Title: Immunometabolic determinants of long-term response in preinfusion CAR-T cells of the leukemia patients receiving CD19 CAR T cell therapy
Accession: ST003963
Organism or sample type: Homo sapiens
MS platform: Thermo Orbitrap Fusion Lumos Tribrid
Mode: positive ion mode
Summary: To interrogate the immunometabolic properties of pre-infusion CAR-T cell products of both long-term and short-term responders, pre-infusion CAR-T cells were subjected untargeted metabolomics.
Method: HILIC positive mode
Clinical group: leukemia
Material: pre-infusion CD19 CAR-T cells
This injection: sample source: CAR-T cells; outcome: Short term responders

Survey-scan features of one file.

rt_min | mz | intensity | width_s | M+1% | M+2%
0.06 | 130.0611 | 1.1e5 | 5 | - | -
0.06 | 207.1380 | 1.1e5 | 10 | - | -
0.07 | 80.0494 | 7.0e5 | 48 | - | -
0.07 | 125.0709 | 5.0e5 | 7 | - | -
0.07 | 128.1434 | 1.2e5 | 6 | - | -
0.07 | 110.0600 | 2.5e5 | 48 | - | -
0.07 | 196.1445 | 1.8e5 | 8 | - | -
0.07 | 146.1540 | 1.7e5 | 11 | - | -
0.07 | 73.0396 | 1.3e5 | 18 | - | -
0.07 | 127.0753 | 1.3e5 | 18 | - | -
0.07 | 295.1905 | 1.3e5 | 47 | - | -
0.07 | 229.2357 | 1.2e5 | 4 | - | -
0.07 | 286.1650 | 1.0e5 | 46 | - | -
0.07 | 329.1574 | 9.9e4 | 3 | - | -
0.08 | 200.2009 | 1.3e5 | 49 | - | -
0.08 | 288.1807 | 1.3e5 | 23 | - | -
0.08 | 178.0724 | 1.2e5 | 10 | - | -
0.08 | 186.1489 | 1.0e5 | 22 | - | -
0.08 | 167.0815 | 1.0e5 | 24 | - | -
0.09 | 214.1438 | 5.5e5 | 48 | - | -
0.09 | 269.0996 | 2.9e5 | 47 | - | -
0.09 | 178.1227 | 2.3e5 | 28 | - | -
0.09 | 75.9948 | 2.1e5 | 15 | - | -
0.09 | 214.9833 | 1.8e5 | 4 | - | -
0.09 | 166.0862 | 1.6e5 | 46 | - | -
0.09 | 172.1332 | 1.5e5 | 16 | - | -
0.09 | 300.2019 | 1.4e5 | 32 | - | -
0.09 | 364.2330 | 1.3e5 | 10 | - | -
0.09 | 198.1125 | 1.3e5 | 44 | - | -
0.09 | 251.1642 | 1.3e5 | 38 | - | -
0.09 | 195.1016 | 1.1e5 | 50 | - | -
0.09 | 388.2329 | 1.1e5 | 6 | - | -
0.09 | 138.9688 | 9.7e4 | 11 | - | -
0.10 | 98.0793 | 2.6e5 | 19 | - | -
0.10 | 136.9708 | 1.6e5 | 9 | - | -
0.10 | 169.9659 | 1.5e5 | 45 | - | -
0.10 | 255.1591 | 1.2e5 | 46 | - | -
0.10 | 202.0886 | 1.1e5 | 16 | - | -
0.10 | 147.0553 | 1.1e5 | 45 | - | -
0.10 | 236.1647 | 1.1e5 | 13 | - | -
0.10 | 216.1593 | 8.9e4 | 9 | - | -
0.11 | 275.0947 | 1.4e5 | 44 | - | -
0.11 | 281.9938 | 1.1e5 | 13 | - | -
0.11 | 269.1748 | 1.1e5 | 44 | - | -
0.12 | 226.1803 | 8.5e5 | 47 | - | -
0.12 | 139.0501 | 2.0e5 | 45 | - | -
0.12 | 187.1078 | 1.5e5 | 26 | - | -
0.12 | 272.1494 | 1.4e5 | 24 | - | -
0.12 | 184.1697 | 1.2e5 | 15 | - | -
0.12 | 269.1383 | 1.1e5 | 46 | - | -
0.12 | 196.0969 | 1.1e5 | 8 | - | -
0.13 | 149.1325 | 9.1e4 | 6 | - | -
0.14 | 180.1020 | 2.0e5 | 47 | - | -
0.14 | 362.2174 | 1.2e5 | 29 | - | -
0.14 | 360.2384 | 1.0e5 | 5 | - | -
0.15 | 132.1019 | 6.0e5 | 34 | - | -
0.15 | 332.2069 | 9.3e4 | 43 | - | -
0.16 | 137.0709 | 1.7e5 | 49 | - | -
0.16 | 220.1696 | 1.6e5 | 19 | - | -
0.16 | 231.1356 | 1.5e5 | 6 | - | -
0.16 | 193.0063 | 1.2e5 | 36 | - | -
0.16 | 239.1279 | 1.2e5 | 11 | - | -
0.16 | 237.1850 | 1.2e5 | 16 | - | -
0.16 | 402.2486 | 1.0e5 | 5 | - | -
0.16 | 252.1593 | 9.8e4 | 8 | - | -
0.17 | 224.1282 | 1.0e5 | 7 | - | -
0.17 | 253.1798 | 9.7e4 | 22 | - | -
0.18 | 212.1281 | 1.9e5 | 46 | - | -
0.18 | 310.9185 | 1.1e5 | 16 | - | -
0.19 | 136.0756 | 1.9e5 | 15 | - | -
0.19 | 172.0968 | 9.7e4 | 41 | - | -
0.19 | 182.1178 | 9.0e4 | 5 | - | -
0.20 | 123.0803 | 1.0e6 | 9 | - | -
0.20 | 198.1489 | 6.0e5 | 55 | - | -
0.20 | 228.1596 | 1.5e5 | 45 | - | -
0.20 | 283.1751 | 1.3e5 | 43 | - | -
0.20 | 302.1964 | 1.2e5 | 46 | - | -
0.20 | 140.0567 | 1.0e5 | 10 | - | -
0.20 | 251.1279 | 1.0e5 | 45 | - | -
0.20 | 612.1834 | 9.8e4 | 4 | - | -
0.20 | 155.0703 | 9.3e4 | 10 | - | -
0.21 | 250.0253 | 5.0e5 | 47 | - | -
0.21 | 240.1960 | 1.1e5 | 46 | - | -
0.21 | 392.2459 | 1.0e5 | 33 | - | -
0.21 | 297.1447 | 9.1e4 | 15 | - | -
0.21 | 208.9986 | 2.2e5 | 45 | - | -
0.22 | 165.9828 | 1.8e5 | 45 | - | -
0.23 | 229.1195 | 1.6e5 | 6 | - | -
0.23 | 211.9972 | 1.1e5 | 4 | - | -
0.23 | 242.1389 | 9.5e4 | 40 | - | -
0.23 | 184.1082 | 9.2e4 | 6 | - | -
0.23 | 230.1392 | 9.1e4 | 6 | - | -
0.24 | 122.0713 | 8.1e5 | 2 | - | -
0.24 | 136.0869 | 4.1e5 | 4 | - | -
0.24 | 137.0821 | 3.4e5 | 4 | - | -
0.24 | 179.0928 | 3.2e5 | 4 | - | -
0.24 | 165.1134 | 2.9e5 | 5 | - | -
0.24 | 121.0642 | 1.4e5 | 4 | - | -
0.24 | 300.1806 | 9.7e4 | 16 | - | -
0.25 | 265.1629 | 2.9e5 | 48 | - | -
0.25 | 336.3262 | 2.8e5 | 47 | - | -
0.25 | 250.1439 | 2.0e5 | 46 | - | -
0.25 | 394.1542 | 1.3e5 | 44 | - | -
0.25 | 204.1382 | 1.2e5 | 50 | - | -
0.25 | 207.1379 | 1.2e5 | 35 | - | -
0.25 | 351.2167 | 9.9e4 | 6 | - | -
0.25 | 148.1121 | 9.5e4 | 9 | - | -
0.25 | 266.1387 | 9.1e4 | 4 | - | -
0.26 | 114.0913 | 9.4e5 | 6 | - | -
0.26 | 244.1181 | 1.1e5 | 8 | - | -
0.26 | 126.1364 | 1.0e5 | 25 | - | -
0.26 | 131.0702 | 1.0e5 | 8 | - | -
0.27 | 113.1073 | 9.3e5 | 8 | - | -
0.27 | 194.0054 | 1.5e5 | 42 | - | -
0.27 | 402.9877 | 1.3e5 | 40 | - | -
0.27 | 156.9906 | 1.2e5 | 38 | - | -
0.29 | 165.1386 | 1.0e5 | 40 | - | -
0.30 | 254.0241 | 1.7e5 | 44 | - | -
0.30 | 200.9683 | 9.3e4 | 23 | - | -
0.31 | 124.0523 | 4.9e5 | 45 | - | -
0.31 | 361.9612 | 1.5e5 | 25 | - | -
0.31 | 346.1858 | 9.8e4 | 9 | - | -
0.31 | 396.9789 | 9.8e4 | 41 | - | -
0.31 | 114.0913 | 9.9e5 | 10 | 9 | -
0.31 | 186.1125 | 1.5e5 | 47 | - | -
0.31 | 418.2438 | 1.0e5 | 12 | - | -
0.31 | 242.2116 | 1.0e5 | 41 | - | -
0.32 | 182.0813 | 1.4e5 | 39 | - | -
0.33 | 210.0091 | 3.2e5 | 46 | - | -
0.33 | 151.0866 | 2.4e5 | 48 | - | -
0.33 | 374.2173 | 1.2e5 | 39 | - | -
0.33 | 334.1861 | 1.1e5 | 46 | - | -
0.33 | 420.2590 | 9.2e4 | 5 | - | -
0.36 | 168.9825 | 2.2e5 | 46 | - | -
0.36 | 164.1069 | 1.2e5 | 49 | - | -
0.36 | 173.1284 | 1.1e5 | 44 | - | -
0.37 | 435.1794 | 2.1e5 | 42 | - | -
0.37 | 289.2568 | 1.7e5 | 44 | - | -
0.37 | 96.0556 | 1.5e5 | 6 | - | -
0.37 | 280.2635 | 1.2e5 | 44 | - | -
0.37 | 121.0760 | 1.1e5 | 11 | - | -
0.38 | 112.0869 | 4.1e5 | 4 | - | -
0.38 | 126.1025 | 2.9e5 | 5 | - | -
0.38 | 136.0869 | 2.5e5 | 5 | - | -
0.38 | 165.1133 | 1.9e5 | 6 | - | -
0.38 | 176.0931 | 1.2e5 | 4 | - | -
0.38 | 192.1244 | 1.1e5 | 4 | - | -
0.40 | 178.9863 | 3.0e5 | 46 | - | -
0.40 | 150.0914 | 2.0e5 | 58 | - | -
0.40 | 376.2330 | 1.3e5 | 46 | - | -
0.40 | 126.9719 | 1.1e5 | 44 | - | -
0.40 | 388.2542 | 9.8e4 | 41 | - | -
0.40 | 612.1823 | 9.3e4 | 7 | - | -
0.40 | 113.1072 | 9.1e5 | 6 | - | -
0.40 | 209.0130 | 6.7e5 | 44 | - | -
0.40 | 222.1489 | 3.8e5 | 55 | - | -
0.40 | 211.9932 | 3.8e5 | 46 | - | -
0.40 | 230.0040 | 2.1e5 | 47 | - | -
0.40 | 200.1281 | 1.6e5 | 46 | - | -
0.40 | 147.1129 | 1.6e5 | 51 | - | -
0.40 | 165.1022 | 1.1e5 | 39 | - | -
0.40 | 178.0724 | 1.0e5 | 17 | - | -
0.40 | 232.9981 | 9.8e4 | 32 | - | -
0.41 | 122.0812 | 1.1e5 | 43 | - | -
0.41 | 127.0745 | 8.9e4 | 12 | - | -
0.43 | 75.0997 | 9.6e5 | 3 | - | -
0.43 | 194.9973 | 6.5e5 | 44 | - | -
0.43 | 177.1387 | 2.0e5 | 46 | - | -
0.43 | 211.0104 | 1.2e5 | 42 | - | -
0.44 | 212.9914 | 1.5e5 | 43 | - | -
0.45 | 309.1697 | 9.5e4 | 26 | - | -
0.46 | 167.9863 | 4.1e5 | 44 | - | -
0.46 | 225.9219 | 1.3e5 | 41 | - | -
0.46 | 360.2018 | 1.1e5 | 47 | - | -
0.47 | 123.0804 | 1.0e6 | 16 | - | -
0.47 | 114.0913 | 8.7e5 | 5 | - | -
0.48 | 253.0206 | 1.0e6 | 47 | - | -
0.48 | 165.9909 | 9.4e5 | 44 | - | -
0.48 | 184.0016 | 2.1e5 | 45 | - | -
0.48 | 223.9265 | 1.8e5 | 33 | - | -
0.48 | 227.1836 | 1.2e5 | 44 | - | -
0.48 | 148.1122 | 9.0e4 | 34 | - | -
0.49 | 139.9878 | 8.4e5 | 45 | - | -
0.49 | 254.0179 | 2.7e5 | 46 | - | -
0.49 | 254.1751 | 1.3e5 | 46 | - | -
0.49 | 254.1388 | 9.2e4 | 18 | - | -
0.49 | 323.1853 | 9.2e4 | 26 | - | -
0.50 | 412.3424 | 1.0e5 | 45 | - | -
0.50 | 75.0934 | 9.1e4 | 37 | - | -
0.50 | 256.1544 | 9.4e4 | 27 | - | -
0.50 | 115.9640 | 9.0e4 | 15 | - | -
0.52 | 188.0929 | 1.5e5 | 4 | - | -
0.52 | 177.1133 | 1.4e5 | 4 | - | -
0.52 | 176.0931 | 1.3e5 | 4 | - | -
0.52 | 217.1196 | 1.3e5 | 4 | - | -
0.52 | 201.1234 | 1.2e5 | 47 | - | -
0.52 | 154.0975 | 9.8e4 | 8 | - | -
0.52 | 329.0053 | 9.4e4 | 5 | - | -
0.54 | 138.0913 | 9.3e5 | 44 | - | -
0.54 | 110.0712 | 7.8e5 | 3 | - | -
